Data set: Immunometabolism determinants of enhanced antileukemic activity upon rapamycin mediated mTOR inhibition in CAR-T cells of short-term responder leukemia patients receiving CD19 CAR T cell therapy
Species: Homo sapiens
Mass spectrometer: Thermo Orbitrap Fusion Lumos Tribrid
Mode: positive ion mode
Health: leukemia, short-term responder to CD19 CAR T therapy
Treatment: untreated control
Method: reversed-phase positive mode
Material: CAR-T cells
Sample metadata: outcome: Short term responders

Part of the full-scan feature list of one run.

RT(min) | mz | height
0.06 | 304.8918 | 1.4e6
0.06 | 142.9590 | 1.3e6
0.06 | 126.9720 | 1.0e6
0.06 | 158.0029 | 9.8e5
0.06 | 195.9935 | 7.4e5
0.06 | 264.8729 | 6.1e5
0.06 | 157.9739 | 5.7e5
0.06 | 129.9586 | 4.3e5
0.06 | 225.0432 | 4.1e5
0.07 | 287.8890 | 2.2e6
0.07 | 111.9684 | 1.8e6
0.07 | 131.9742 | 1.7e6
0.07 | 118.9426 | 1.0e6
0.07 | 357.0671 | 9.9e5
0.07 | 180.9899 | 9.3e5
0.07 | 118.0862 | 8.1e5
0.07 | 116.9662 | 6.9e5
0.07 | 295.8970 | 5.5e5
0.07 | 193.9300 | 5.0e5
0.07 | 137.1325 | 4.7e5
0.07 | 375.0956 | 3.7e5
0.07 | 136.9532 | 2.9e5
0.07 | 138.9954 | 2.9e5
0.08 | 167.9771 | 1.1e6
0.08 | 165.9828 | 1.0e6
0.08 | 114.9641 | 7.1e5
0.08 | 149.9404 | 3.1e5
0.08 | 140.9820 | 3.0e5
0.08 | 174.9534 | 2.9e5
0.09 | 190.9931 | 5.3e5
0.09 | 178.9908 | 4.2e5
0.09 | 267.9019 | 3.3e5
0.11 | 140.9821 | 3.4e5
0.12 | 137.9870 | 6.3e5
0.14 | 114.9714 | 8.7e5
0.16 | 143.9589 | 7.7e5
0.16 | 125.9862 | 6.9e5
0.16 | 141.9786 | 3.9e5
0.16 | 136.0216 | 3.5e5
0.18 | 116.9662 | 5.6e5
0.18 | 111.9684 | 6.0e5
0.22 | 118.0862 | 1.3e6
0.22 | 153.0910 | 3.0e5
0.23 | 123.0804 | 5.9e5
0.23 | 139.0754 | 4.3e5
0.24 | 139.1118 | 3.3e5
0.25 | 114.9714 | 6.6e5
0.30 | 123.0804 | 5.8e5
0.30 | 139.9633 | 5.7e5
0.33 | 128.9507 | 1.8e6
0.36 | 135.9454 | 4.0e5
0.37 | 125.9862 | 8.2e5
0.37 | 141.0910 | 4.3e5
0.38 | 122.0964 | 4.5e5
0.40 | 128.0193 | 3.0e5
0.42 | 116.9662 | 6.1e5
0.45 | 135.9454 | 4.0e5
0.46 | 114.9714 | 5.4e5
0.46 | 139.9633 | 4.9e5
0.46 | 140.9821 | 3.8e5
0.47 | 137.1325 | 4.5e5
0.49 | 144.9822 | 4.5e5
0.50 | 128.9508 | 1.6e6
0.50 | 116.9662 | 6.8e5
0.50 | 138.9860 | 4.9e5
0.51 | 125.9862 | 8.5e5
0.51 | 128.0192 | 3.0e5
0.54 | 137.1324 | 5.1e5
0.59 | 217.9596 | 3.1e5
0.62 | 114.9714 | 5.3e5
0.62 | 123.0804 | 6.0e5
0.67 | 128.9507 | 1.5e6
0.68 | 114.9714 | 5.1e5
0.68 | 137.1325 | 4.8e5
0.71 | 128.9508 | 1.6e6
0.71 | 118.0862 | 1.5e6
0.71 | 118.9426 | 4.1e5
0.72 | 128.0193 | 4.0e5
0.75 | 122.0964 | 3.5e5
0.75 | 171.1492 | 3.3e5
0.77 | 123.0804 | 5.8e5
0.77 | 139.9633 | 5.2e5
0.77 | 152.0473 | 4.9e5
0.79 | 389.1117 | 5.9e5
0.80 | 169.0859 | 7.1e5
0.80 | 137.1325 | 5.4e5
0.80 | 467.8012 | 3.7e5
0.80 | 140.9821 | 3.4e5
0.81 | 329.0052 | 4.7e5
0.81 | 107.9504 | 3.5e5
0.81 | 149.0449 | 3.0e5
0.82 | 118.0862 | 1.4e6
0.82 | 327.0081 | 5.2e5
0.83 | 213.9227 | 3.7e5
0.84 | 116.9662 | 1.4e6
0.84 | 374.0987 | 1.2e6
0.84 | 118.9426 | 1.1e6
0.84 | 139.9633 | 4.6e5
0.84 | 373.0805 | 4.5e5
0.84 | 195.1227 | 4.4e5
0.85 | 135.9454 | 1.6e6
0.85 | 153.1274 | 9.9e5
0.85 | 130.0167 | 6.5e5
0.85 | 375.0955 | 3.1e5
0.86 | 129.0200 | 1.2e6
0.86 | 100.0243 | 4.5e5
0.87 | 112.0062 | 1.4e6
0.87 | 132.9981 | 9.9e5
0.87 | 136.9532 | 3.3e5
0.87 | 224.0634 | 3.0e5
0.88 | 118.9426 | 1.1e6
0.90 | 356.0703 | 1.9e6
0.90 | 125.9862 | 1.8e6
0.91 | 102.9702 | 8.6e5
0.92 | 135.9453 | 1.6e6
0.92 | 163.9403 | 1.5e6
0.92 | 143.9968 | 5.5e5
0.92 | 263.9469 | 3.4e5
0.92 | 142.0349 | 3.1e5
0.93 | 125.9863 | 2.0e6
0.93 | 156.0142 | 1.7e6
0.93 | 100.0243 | 1.2e6
0.93 | 152.0360 | 1.1e6
0.93 | 241.9997 | 7.4e5
0.93 | 223.9890 | 6.1e5
0.93 | 114.9876 | 5.0e5
0.93 | 123.0403 | 4.6e5
0.93 | 107.9504 | 4.0e5
0.93 | 249.9258 | 3.8e5
0.93 | 216.9507 | 3.7e5
0.93 | 144.9611 | 3.4e5
0.94 | 102.9703 | 1.0e6
0.94 | 218.9837 | 9.5e5
0.94 | 146.0299 | 8.3e5
0.94 | 245.2296 | 7.5e5
0.94 | 133.9990 | 3.7e5
0.95 | 146.1652 | 1.1e6
0.95 | 131.1178 | 6.7e5
0.96 | 147.1128 | 5.3e5
0.96 | 268.9606 | 4.1e5
0.96 | 250.9499 | 3.8e5
0.97 | 318.9375 | 8.1e5
0.97 | 386.9247 | 7.7e5
0.97 | 454.9123 | 7.3e5
0.98 | 470.2707 | 1.0e6
0.98 | 590.8867 | 7.0e5
0.98 | 201.0734 | 3.9e5
0.98 | 349.8921 | 3.6e5
0.98 | 244.9149 | 3.0e5
0.99 | 288.9220 | 1.6e6
0.99 | 356.9088 | 1.0e6
0.99 | 930.3229 | 9.6e5
0.99 | 140.0681 | 9.0e5
0.99 | 253.9097 | 6.5e5
1.00 | 623.8790 | 2.1e6
1.00 | 895.8281 | 1.9e6
1.00 | 885.8332 | 1.0e6
1.00 | 492.8838 | 8.8e5
1.00 | 658.3737 | 8.3e5
1.00 | 692.3681 | 8.2e5
1.00 | 953.8199 | 7.5e5
1.00 | 555.8916 | 7.3e5
1.00 | 304.8948 | 4.9e5
1.00 | 251.1254 | 4.1e5
1.00 | 372.8818 | 3.1e5
1.01 | 726.3617 | 9.7e5
1.01 | 828.3427 | 8.6e5
1.01 | 220.9347 | 8.1e5
1.01 | 862.8357 | 8.1e5
1.01 | 1032.3036 | 8.0e5
1.01 | 1244.7552 | 5.5e5
1.01 | 1175.7632 | 4.6e5
1.02 | 793.8474 | 2.2e6
1.02 | 827.8411 | 1.9e6
1.02 | 589.8853 | 1.7e6
1.02 | 631.8673 | 1.2e6
1.02 | 733.8481 | 1.1e6
1.02 | 628.8581 | 1.0e6
1.02 | 1167.7750 | 1.0e6
1.02 | 597.8732 | 1.0e6
1.02 | 896.3295 | 9.2e5
1.02 | 971.8030 | 9.1e5
1.02 | 560.8709 | 8.6e5
1.02 | 794.3486 | 8.4e5
1.02 | 904.8161 | 6.6e5
1.02 | 149.6190 | 6.2e5
1.02 | 1103.4557 | 5.7e5
1.02 | 1126.1167 | 4.9e5
1.02 | 157.0471 | 4.6e5
1.03 | 1133.7833 | 2.0e6
1.03 | 699.8539 | 1.3e6
1.03 | 424.8963 | 1.3e6
1.03 | 665.8607 | 1.2e6
1.03 | 767.8409 | 1.2e6
1.03 | 764.8329 | 1.1e6
1.03 | 696.8458 | 1.0e6
1.03 | 869.8216 | 9.8e5
1.03 | 832.8205 | 8.9e5
1.03 | 1108.7797 | 8.9e5
1.03 | 1073.7838 | 8.4e5
